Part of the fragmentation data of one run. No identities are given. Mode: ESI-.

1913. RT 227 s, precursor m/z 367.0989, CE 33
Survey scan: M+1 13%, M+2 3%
ions = [(61.988, 999), (367.099, 53), (202.079, 45)]

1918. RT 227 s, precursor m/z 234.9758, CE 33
ions = [(59.014, 999), (234.976, 332), (202.079, 237), (203.087, 126), (131.973, 52), (190.986, 43), (175.963, 42)]

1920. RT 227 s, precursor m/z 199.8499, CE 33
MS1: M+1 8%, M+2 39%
ions = [(61.988, 999), (199.850, 260)]

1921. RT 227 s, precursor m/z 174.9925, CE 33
ions = [(59.014, 999), (174.992, 472), (132.981, 378)]

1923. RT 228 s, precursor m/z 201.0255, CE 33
ions = [(59.014, 999), (201.025, 600)]

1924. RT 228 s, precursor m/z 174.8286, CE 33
ions = [(174.829, 999), (59.014, 110), (132.982, 51), (115.955, 26), (73.004, 22)]

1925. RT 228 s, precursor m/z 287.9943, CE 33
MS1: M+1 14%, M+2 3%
ions = [(202.079, 999), (59.014, 676), (203.086, 486), (287.994, 202), (227.973, 61)]

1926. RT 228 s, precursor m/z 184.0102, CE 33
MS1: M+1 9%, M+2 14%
ions = [(184.010, 999), (61.988, 471), (99.009, 152), (178.808, 119), (108.943, 103), (103.105, 100)]

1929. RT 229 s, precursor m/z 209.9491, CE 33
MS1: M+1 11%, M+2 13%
ions = [(61.988, 999), (209.949, 852), (202.079, 297), (203.086, 160), (84.991, 40)]

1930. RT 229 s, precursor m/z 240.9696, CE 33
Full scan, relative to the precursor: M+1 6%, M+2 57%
ions = [(59.014, 999), (202.079, 576), (240.969, 289), (203.087, 265), (197.155, 51), (196.980, 48), (61.988, 46)]

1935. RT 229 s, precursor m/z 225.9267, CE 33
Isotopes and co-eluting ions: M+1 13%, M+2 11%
ions = [(202.079, 999), (61.988, 796), (225.927, 561), (203.087, 441), (59.014, 111), (181.961, 47), (201.072, 44)]

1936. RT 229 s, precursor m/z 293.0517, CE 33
ions = [(202.079, 999), (203.086, 487), (135.031, 294), (233.000, 283), (221.155, 243), (236.106, 161), (220.147, 86), (190.988, 70), (201.072, 52), (92.025, 49), (96.960, 43)]

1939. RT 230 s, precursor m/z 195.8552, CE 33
ions = [(61.988, 999), (195.855, 296)]

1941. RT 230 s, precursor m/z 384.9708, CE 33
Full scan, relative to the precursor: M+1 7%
ions = [(202.079, 999), (203.087, 456), (168.989, 203), (201.071, 43)]

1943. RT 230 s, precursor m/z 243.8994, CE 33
ions = [(202.079, 999), (61.988, 738), (243.900, 540), (203.086, 469), (197.906, 180), (59.014, 171), (201.071, 66)]

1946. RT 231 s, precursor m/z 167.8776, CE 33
ions = [(167.877, 999), (132.868, 943), (63.902, 58), (136.871, 54)]

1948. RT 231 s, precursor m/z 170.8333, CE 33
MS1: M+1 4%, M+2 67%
ions = [(170.833, 999), (144.045, 14), (127.113, 7)]

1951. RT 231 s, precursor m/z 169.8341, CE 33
ions = [(134.866, 999), (169.834, 740), (132.868, 321), (85.004, 139), (111.051, 51)]

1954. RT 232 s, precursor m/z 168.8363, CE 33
ions = [(168.836, 999), (87.009, 53), (97.066, 9)]

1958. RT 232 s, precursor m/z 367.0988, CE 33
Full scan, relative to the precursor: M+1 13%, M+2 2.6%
ions = [(61.988, 999), (202.079, 58), (367.098, 57)]

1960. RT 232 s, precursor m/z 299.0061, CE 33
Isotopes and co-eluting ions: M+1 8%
ions = [(202.079, 999), (217.003, 956), (203.087, 542), (59.014, 480), (174.992, 154), (217.028, 53), (201.071, 53), (216.977, 50)]

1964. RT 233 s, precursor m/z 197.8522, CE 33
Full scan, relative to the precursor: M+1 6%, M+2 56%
ions = [(61.988, 999), (197.852, 351)]

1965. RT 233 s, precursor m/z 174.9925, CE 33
ions = [(59.014, 999), (174.994, 361)]

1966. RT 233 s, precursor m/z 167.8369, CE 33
ions = [(132.868, 999), (167.837, 548)]

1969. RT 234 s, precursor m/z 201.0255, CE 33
ions = [(59.014, 999), (201.026, 563), (157.036, 52)]

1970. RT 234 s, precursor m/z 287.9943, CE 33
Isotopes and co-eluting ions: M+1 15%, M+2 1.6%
ions = [(59.014, 999), (202.079, 709), (203.087, 315), (287.995, 303), (227.973, 79), (203.974, 71), (201.070, 65)]

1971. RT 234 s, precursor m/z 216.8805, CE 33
ions = [(59.014, 999), (174.992, 314), (202.079, 77)]

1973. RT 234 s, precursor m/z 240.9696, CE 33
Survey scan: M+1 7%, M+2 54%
ions = [(59.014, 999), (202.079, 526), (240.970, 288), (203.087, 276), (61.988, 103), (197.155, 74), (196.980, 53)]

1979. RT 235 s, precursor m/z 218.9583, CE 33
ions = [(202.079, 999), (59.014, 619), (203.087, 444), (218.959, 275), (115.956, 125), (159.945, 121), (61.988, 102), (174.969, 86), (61.018, 81), (174.932, 67), (172.883, 50)]

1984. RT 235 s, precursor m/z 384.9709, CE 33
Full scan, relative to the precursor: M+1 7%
ions = [(202.079, 999), (203.086, 571), (168.989, 296), (61.988, 59), (284.275, 41)]

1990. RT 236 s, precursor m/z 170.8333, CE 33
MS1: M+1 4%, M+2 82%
ions = [(170.833, 999), (171.056, 9), (170.794, 8)]

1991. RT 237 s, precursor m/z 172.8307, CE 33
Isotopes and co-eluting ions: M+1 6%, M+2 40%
ions = [(172.831, 999), (172.791, 7)]

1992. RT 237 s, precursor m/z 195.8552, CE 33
ions = [(61.988, 999), (195.855, 306)]

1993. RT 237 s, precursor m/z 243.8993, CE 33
ions = [(61.988, 999), (243.899, 737), (197.906, 235), (202.079, 188), (203.086, 113)]

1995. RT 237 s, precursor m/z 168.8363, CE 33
ions = [(168.836, 999), (168.798, 11), (168.989, 8)]

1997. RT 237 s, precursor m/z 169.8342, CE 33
ions = [(134.865, 999), (169.834, 698), (132.868, 320)]

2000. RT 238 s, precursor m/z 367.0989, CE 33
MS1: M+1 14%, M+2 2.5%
ions = [(61.988, 999), (202.079, 287), (203.087, 134), (367.097, 54)]

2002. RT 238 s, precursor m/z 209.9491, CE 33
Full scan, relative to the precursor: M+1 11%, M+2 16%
ions = [(61.988, 999), (209.949, 880), (202.079, 351), (203.086, 156), (84.991, 53)]

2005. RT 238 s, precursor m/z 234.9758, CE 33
ions = [(59.014, 999), (234.976, 324), (202.079, 302), (203.086, 145), (175.963, 54), (131.973, 50)]

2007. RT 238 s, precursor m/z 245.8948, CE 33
ions = [(61.988, 999), (245.895, 692), (202.079, 647), (203.087, 309), (199.902, 205), (201.070, 49)]

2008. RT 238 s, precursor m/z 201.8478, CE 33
ions = [(61.988, 999), (201.848, 330), (59.014, 256)]

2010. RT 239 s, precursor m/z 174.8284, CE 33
ions = [(174.828, 999), (59.014, 18), (132.983, 6)]

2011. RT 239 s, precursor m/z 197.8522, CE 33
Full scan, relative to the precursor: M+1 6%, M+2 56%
ions = [(61.988, 999), (197.852, 330)]

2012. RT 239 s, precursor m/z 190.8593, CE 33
ions = [(144.866, 999), (190.859, 301), (61.988, 88)]

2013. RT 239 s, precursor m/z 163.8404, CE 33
ions = [(163.840, 999), (61.988, 28), (92.658, 27), (77.046, 25), (62.143, 25), (50.354, 22)]

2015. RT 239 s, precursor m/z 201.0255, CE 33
ions = [(59.014, 999), (201.026, 574), (61.988, 190), (159.015, 53), (157.036, 50)]

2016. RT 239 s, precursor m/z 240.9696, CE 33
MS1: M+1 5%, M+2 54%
ions = [(59.014, 999), (202.079, 500), (240.969, 289), (203.086, 245), (61.988, 83), (196.979, 47)]

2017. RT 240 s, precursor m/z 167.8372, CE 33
ions = [(132.868, 999), (167.836, 766)]

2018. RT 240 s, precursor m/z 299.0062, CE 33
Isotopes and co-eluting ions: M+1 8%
ions = [(217.003, 999), (202.079, 604), (59.014, 427), (203.086, 310), (174.992, 148)]

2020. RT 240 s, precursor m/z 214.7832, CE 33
ions = [(214.783, 999), (202.079, 922), (203.087, 466), (80.917, 454), (78.919, 453), (61.988, 49), (201.070, 43)]

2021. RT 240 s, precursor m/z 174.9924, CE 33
ions = [(59.014, 999), (174.992, 543)]

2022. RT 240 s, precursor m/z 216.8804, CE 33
ions = [(59.014, 999), (174.993, 289), (202.079, 69), (61.988, 43), (203.087, 40)]

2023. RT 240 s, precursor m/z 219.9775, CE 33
ions = [(61.988, 999), (202.079, 660), (203.087, 298), (219.979, 220), (173.882, 103), (124.007, 88), (59.014, 68), (127.890, 55), (80.917, 46)]

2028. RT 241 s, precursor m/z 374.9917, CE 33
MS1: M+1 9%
ions = [(202.079, 999), (217.003, 846), (374.992, 746), (203.086, 539), (59.014, 501), (174.992, 188), (201.071, 74), (371.382, 44), (61.988, 42)]

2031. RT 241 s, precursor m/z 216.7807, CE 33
ions = [(59.014, 999), (174.993, 318), (202.079, 71), (216.781, 50), (61.988, 48), (203.086, 41)]

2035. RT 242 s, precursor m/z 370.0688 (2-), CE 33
ions = [(370.069, 999), (202.079, 743), (121.029, 455), (203.087, 375), (178.027, 202), (326.061, 149), (120.022, 136), (284.068, 84), (202.057, 53), (313.071, 50), (201.071, 50), (192.959, 39), (82.006, 35), (61.988, 32), (80.183, 32), (423.015, 30), (51.508, 30)]

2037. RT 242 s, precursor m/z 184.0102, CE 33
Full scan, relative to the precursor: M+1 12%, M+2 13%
ions = [(184.010, 999), (167.134, 117), (148.822, 115), (94.721, 109)]

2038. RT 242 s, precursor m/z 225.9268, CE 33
ions = [(61.988, 999), (202.079, 977), (225.927, 702), (203.086, 451), (59.014, 87), (195.931, 65)]

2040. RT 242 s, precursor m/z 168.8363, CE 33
ions = [(168.836, 999), (168.798, 10), (168.990, 8), (168.893, 6)]

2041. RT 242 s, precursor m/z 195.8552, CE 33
ions = [(61.988, 999), (195.855, 302)]

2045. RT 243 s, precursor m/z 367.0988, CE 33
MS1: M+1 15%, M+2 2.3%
ions = [(61.988, 999), (202.079, 191), (203.086, 98)]

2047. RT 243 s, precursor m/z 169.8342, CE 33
ions = [(134.865, 999), (169.834, 640), (132.868, 306)]

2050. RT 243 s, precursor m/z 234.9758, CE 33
ions = [(59.014, 999), (234.976, 336), (202.079, 285), (203.086, 129), (131.973, 57), (175.962, 52), (190.986, 51)]

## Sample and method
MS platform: Thermo Orbitrap Exploris 120
Preparation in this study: 25 mg colon homogenized in cold 80% methanol, dried, reconstituted; HILIC (BEH Amide) LC on Orbitrap Exploris 120, negative ESI, m/z 70-1050; pooled QC injected every 10 runs.
Run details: run type: pooled QC; material: Colon; chromatography: HILIC; ACQUITY UPLC BEH Amide (150 x 2.1 mm, 1.7 μm)
Dataset: The colon tissues from TIGARf/f mice,DSS-induced TIGARf/f mice,TIGARf/fVil1-Cre mice and DSS-induced TIGARf/fVil1-Cre mice
